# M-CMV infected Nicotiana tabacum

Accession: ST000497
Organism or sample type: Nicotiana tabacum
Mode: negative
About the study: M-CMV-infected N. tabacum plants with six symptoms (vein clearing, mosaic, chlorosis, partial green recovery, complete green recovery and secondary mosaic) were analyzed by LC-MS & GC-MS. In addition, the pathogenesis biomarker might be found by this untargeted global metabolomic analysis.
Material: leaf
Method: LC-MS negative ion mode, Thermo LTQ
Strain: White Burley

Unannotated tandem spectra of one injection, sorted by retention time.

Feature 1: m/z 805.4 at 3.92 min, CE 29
773.4		1.00
774.4		0.39

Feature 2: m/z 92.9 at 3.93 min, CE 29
73.9		0.01
92.8		1.00

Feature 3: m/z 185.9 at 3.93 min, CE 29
89.9		0.07
90.8		0.14
91.7		0.26
92.9		0.19
116.1		0.22
116.9		0.09
121.8		0.11
122.9		0.14
123.8		0.37
124.8		0.19
134.9		0.10
135.9		0.12
141.0		0.16
145.8		0.19
146.9		0.38
147.8		0.42
149.0		0.11
153.9		0.07
155.1		0.09
165.9		0.38
166.9		1.00
167.9		0.43

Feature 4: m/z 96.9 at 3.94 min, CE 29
52.7		0.03
96.7		1.00

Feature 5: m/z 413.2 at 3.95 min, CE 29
241.0		1.00
241.9		0.05

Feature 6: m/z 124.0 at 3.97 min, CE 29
59.7		0.05
61.7		1.00
79.0		0.09
79.7		0.60
90.8		0.03
91.9		0.03
103.9		0.06
104.8		0.12
105.9		0.03
123.7		0.45

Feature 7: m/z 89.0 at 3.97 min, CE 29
70.9		0.01
88.8		1.00

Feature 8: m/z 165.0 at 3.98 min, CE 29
60.8		0.17
73.8		0.28
74.9		0.26
83.8		0.13
86.9		0.20
88.8		0.10
92.9		0.38
99.9		0.17
100.9		0.39
101.8		0.19
102.9		0.13
118.9		0.10
121.0		0.45
131.7		0.10
132.9		0.53
133.9		0.20
135.8		0.36
136.9		1.00
146.9		0.65
148.8		0.72
149.8		0.18
164.9		0.52

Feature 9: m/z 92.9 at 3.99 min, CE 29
59.9		0.01
73.9		0.01
92.8		1.00

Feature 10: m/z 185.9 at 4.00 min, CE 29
90.7		0.13
91.9		0.21
92.8		0.18
115.9		0.17
116.8		0.13
121.8		0.15
122.8		0.14
123.9		0.35
124.9		0.22
134.9		0.08
136.0		0.07
140.9		0.19
145.9		0.14
146.9		0.43
147.9		0.29
149.0		0.12
155.0		0.09
164.9		0.08
165.9		0.39
166.9		1.00
168.0		0.43
186.1		0.06

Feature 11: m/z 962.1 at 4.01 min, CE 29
895.6		0.06
930.0		0.07
930.8		0.03
933.6		0.05
943.4		0.06
944.7		1.00

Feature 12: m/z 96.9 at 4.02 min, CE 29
52.6		0.03
96.7		1.00

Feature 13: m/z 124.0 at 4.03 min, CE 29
59.8		0.02
61.6		1.00
79.2		0.23
79.8		0.50
92.9		0.02
103.8		0.03
104.9		0.08
120.7		0.03
123.8		0.45

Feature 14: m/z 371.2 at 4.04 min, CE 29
112.8		0.12
142.8		0.06
158.8		0.09
160.9		1.00
209.1		0.25
327.2		0.04

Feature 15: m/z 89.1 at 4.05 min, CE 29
76.0		0.01
88.7		1.00

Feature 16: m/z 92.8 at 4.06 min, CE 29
91.8		0.08
92.8		1.00

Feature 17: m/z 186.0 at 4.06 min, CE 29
89.8		0.09
90.8		0.17
91.9		0.27
92.9		0.21
115.8		0.18
116.9		0.10
121.7		0.14
122.8		0.20
123.7		0.35
124.8		0.29
134.7		0.12
135.9		0.08
140.9		0.14
141.8		0.06
146.0		0.17
146.9		0.33
148.0		0.47
149.0		0.11
154.9		0.10
165.8		0.41
166.8		1.00
167.9		0.54

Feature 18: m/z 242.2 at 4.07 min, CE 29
181.1		0.61
182.1		0.08
225.1		1.00
226.1		0.12

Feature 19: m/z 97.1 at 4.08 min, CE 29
52.7		0.02
96.8		1.00

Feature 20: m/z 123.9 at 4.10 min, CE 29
59.7		0.05
61.7		1.00
78.0		0.02
79.4		0.85
90.7		0.12
95.0		0.03
96.9		0.05
103.8		0.08
104.8		0.14
123.8		0.75

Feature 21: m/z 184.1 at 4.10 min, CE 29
88.9		0.17
89.8		0.16
114.9		0.12
120.0		0.15
120.9		0.29
122.8		0.11
131.8		0.28
132.9		0.18
139.0		0.40
140.1		0.32
141.0		0.36
144.9		0.16
145.8		0.33
146.9		0.27
148.0		0.12
154.2		0.14
155.0		0.22
156.0		0.12
164.9		0.59
165.9		1.00
166.9		0.23
170.9		0.18

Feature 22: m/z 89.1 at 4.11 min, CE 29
75.9		0.01
88.8		1.00

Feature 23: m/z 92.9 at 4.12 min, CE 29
60.0		0.01
72.0		0.01
92.7		1.00

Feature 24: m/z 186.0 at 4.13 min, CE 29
90.9		0.21
91.7		0.20
92.8		0.15
115.9		0.17
116.8		0.06
121.9		0.16
122.9		0.15
124.0		0.29
125.0		0.20
134.9		0.07
135.9		0.09
140.9		0.23
141.8		0.06
145.9		0.17
147.0		0.38
147.9		0.37
148.9		0.08
154.2		0.09
164.9		0.07
165.9		0.40
167.0		1.00
168.0		0.47

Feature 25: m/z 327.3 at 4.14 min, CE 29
155.1		0.02
164.9		0.03
171.0		1.00
172.0		0.09
184.9		0.03
193.2		0.03
197.1		0.02
200.2		0.04
201.1		0.14
209.0		0.06
211.0		0.17
221.2		0.09
229.1		0.46
230.1		0.06
239.1		0.15
247.1		0.06
273.0		0.04
291.2		0.42
292.2		0.08
307.3		0.04
309.3		0.25
310.3		0.03

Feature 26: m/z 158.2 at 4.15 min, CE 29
157.1		0.06
158.1		1.00

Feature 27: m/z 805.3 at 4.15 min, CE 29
682.3		0.04
773.4		1.00
774.4		0.14

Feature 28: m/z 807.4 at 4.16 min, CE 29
682.5		0.04
773.4		1.00
774.4		0.47
775.4		0.13

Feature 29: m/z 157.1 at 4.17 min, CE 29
112.1		0.01
113.0		0.01
137.2		0.01
157.3		1.00

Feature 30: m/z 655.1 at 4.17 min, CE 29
327.2		1.00

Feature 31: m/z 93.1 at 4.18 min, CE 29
61.9		0.01
72.9		0.01
92.8		1.00

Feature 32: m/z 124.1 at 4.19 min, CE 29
59.8		0.14
61.7		1.00
79.5		0.64
90.7		0.13
92.8		0.04
96.9		0.05
103.9		0.06
104.7		0.16
105.9		0.04
123.8		0.98

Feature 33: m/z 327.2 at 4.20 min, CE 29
155.0		0.06
165.1		0.04
171.0		0.71
172.1		0.05
185.1		0.06
193.0		0.04
197.1		0.04
201.1		0.07
209.1		0.16
211.1		0.45
212.1		0.05
221.0		0.17
229.2		1.00
230.1		0.09
238.9		0.20
247.1		0.07
258.2		0.04
273.3		0.08
291.2		0.90
292.1		0.15
309.2		0.40
310.3		0.07

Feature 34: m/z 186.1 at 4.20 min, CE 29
88.8		0.07
90.9		0.17
91.7		0.29
92.8		0.15
115.7		0.14
117.0		0.09
121.9		0.14
122.8		0.14
123.8		0.41
124.9		0.28
134.8		0.07
140.7		0.20
141.8		0.06
146.1		0.11
146.9		0.30
147.9		0.38
149.0		0.12
153.9		0.09
154.8		0.12
165.9		0.31
167.0		1.00
168.0		0.54

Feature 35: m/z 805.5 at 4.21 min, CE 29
593.3		0.02
650.3		0.05
682.4		0.07
683.4		0.03
687.4		0.02
728.5		0.03
729.5		0.13
730.5		0.06
771.8		0.02
772.6		0.25
773.5		1.00
774.5		0.42

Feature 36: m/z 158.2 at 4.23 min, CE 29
157.0		0.16
158.0		1.00

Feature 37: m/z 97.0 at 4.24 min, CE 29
52.7		0.02
96.7		1.00

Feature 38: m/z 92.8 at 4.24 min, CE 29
60.9		0.01
92.7		1.00

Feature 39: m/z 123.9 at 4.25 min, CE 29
59.8		0.11
61.7		1.00
79.5		0.85
90.8		0.05
91.9		0.03
104.7		0.10
120.8		0.02
123.8		0.48

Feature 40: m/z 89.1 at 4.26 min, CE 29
71.0		0.01
88.8		1.00

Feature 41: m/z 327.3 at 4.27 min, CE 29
136.8		0.03
171.0		1.00
172.1		0.07
183.0		0.03
199.9		0.02
200.9		0.28
202.0		0.02
209.0		0.03
211.2		0.07
212.6		0.04
213.2		0.09
221.0		0.05
229.1		0.17
239.1		0.07
247.2		0.02
273.2		0.06
291.1		0.36
292.1		0.08
307.3		0.02
308.5		0.18
309.2		0.50
310.2		0.06

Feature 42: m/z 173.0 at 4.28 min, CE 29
110.9		0.02
127.0		0.97
127.9		0.07
128.8		0.02
153.8		0.11
154.9		0.06
173.0		1.00

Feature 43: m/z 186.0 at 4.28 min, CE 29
88.7		0.06
89.8		0.07
90.9		0.18
91.7		0.27
92.9		0.16
115.8		0.17
116.8		0.14
122.0		0.13
122.9		0.12
123.9		0.37
125.0		0.21
134.9		0.07
140.8		0.24
145.9		0.13
146.9		0.37
148.0		0.49
148.9		0.12
154.0		0.07
155.0		0.09
165.8		0.40
166.9		1.00
167.9		0.53

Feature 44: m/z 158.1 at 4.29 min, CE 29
157.1		0.14
158.1		1.00

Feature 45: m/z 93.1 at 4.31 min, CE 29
73.9		1.00

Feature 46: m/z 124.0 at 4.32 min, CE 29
59.9		0.08
61.8		1.00
77.7		0.02
79.2		0.36
79.9		0.64
90.7		0.07
96.9		0.03
103.9		0.03
104.9		0.09
106.1		0.02
107.8		0.02
121.0		0.02
123.9		0.95

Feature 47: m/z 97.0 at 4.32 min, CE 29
52.8		0.03
96.7		1.00

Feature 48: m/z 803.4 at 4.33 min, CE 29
727.4		0.09
728.4		0.04
771.4		1.00
772.4		0.39

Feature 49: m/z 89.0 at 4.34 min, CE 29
71.0		0.01
88.8		1.00

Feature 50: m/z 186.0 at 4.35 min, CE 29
90.8		0.18
91.9		0.26
92.8		0.22
115.9		0.14
116.9		0.08
121.9		0.14
122.9		0.18
124.0		0.34
125.0		0.22
134.9		0.09
135.9		0.07
141.1		0.19
142.0		0.07
145.8		0.10
146.9		0.45
147.9		0.34
148.9		0.10
153.8		0.09
154.9		0.09
165.9		0.31
167.0		1.00
168.0		0.40

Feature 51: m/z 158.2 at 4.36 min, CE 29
157.0		0.19
158.1		1.00

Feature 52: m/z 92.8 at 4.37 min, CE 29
60.9		0.01
73.0		0.01
92.8		1.00

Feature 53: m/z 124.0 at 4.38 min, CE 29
59.8		0.07
61.6		1.00
79.4		0.78
90.8		0.06
96.8		0.05
104.2		0.08
104.8		0.19
123.8		0.94

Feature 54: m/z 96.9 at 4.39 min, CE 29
52.7		0.03
96.6		1.00

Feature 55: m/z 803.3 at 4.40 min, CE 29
727.5		0.05
771.4		1.00
772.4		0.19

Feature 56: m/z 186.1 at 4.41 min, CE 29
88.8		0.09
90.9		0.18
91.8		0.32
92.9		0.20
110.7		0.07
116.0		0.22
117.0		0.14
122.0		0.10
123.0		0.21
123.8		0.45
125.0		0.41
134.8		0.11
140.9		0.16
142.0		0.08
145.7		0.17
146.8		0.50
147.9		0.65
148.8		0.18
154.9		0.12
165.7		0.40
166.8		1.00
168.0		0.59

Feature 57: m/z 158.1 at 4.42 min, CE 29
157.1		0.28
158.0		1.00

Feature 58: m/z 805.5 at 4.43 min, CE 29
771.3		0.40
772.4		1.00
773.4		0.25

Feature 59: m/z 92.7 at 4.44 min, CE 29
72.9		0.01
90.0		0.01
92.8		1.00

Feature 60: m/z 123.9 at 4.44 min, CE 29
59.7		0.06
61.7		1.00
79.2		0.17
79.8		0.58
90.9		0.10
91.9		0.02
92.9		0.03
103.8		0.03
104.8		0.14
123.8		0.94

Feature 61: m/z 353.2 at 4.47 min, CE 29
124.9		0.89
136.9		0.15
151.0		0.09
153.1		0.07
177.1		0.05
193.0		0.03
195.0		1.00
196.1		0.02
203.2		0.04
213.0		0.03
221.2		0.08
239.0		0.05
273.1		0.03
291.2		0.10
309.2		0.96
310.4		0.08
334.5		0.03
335.3		0.09

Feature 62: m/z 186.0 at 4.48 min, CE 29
88.8		0.06
90.0		0.07
90.9		0.15
91.8		0.23
92.8		0.19
115.9		0.11
116.9		0.11
121.8		0.12
122.9		0.13
123.9		0.36
124.9		0.24
135.0		0.06
135.8		0.06
141.0		0.20
145.9		0.12
147.0		0.36
147.9		0.39
149.0		0.12
154.9		0.11
166.0		0.35
167.0		1.00
168.0		0.42

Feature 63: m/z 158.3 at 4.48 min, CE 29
157.0		0.26
158.1		1.00
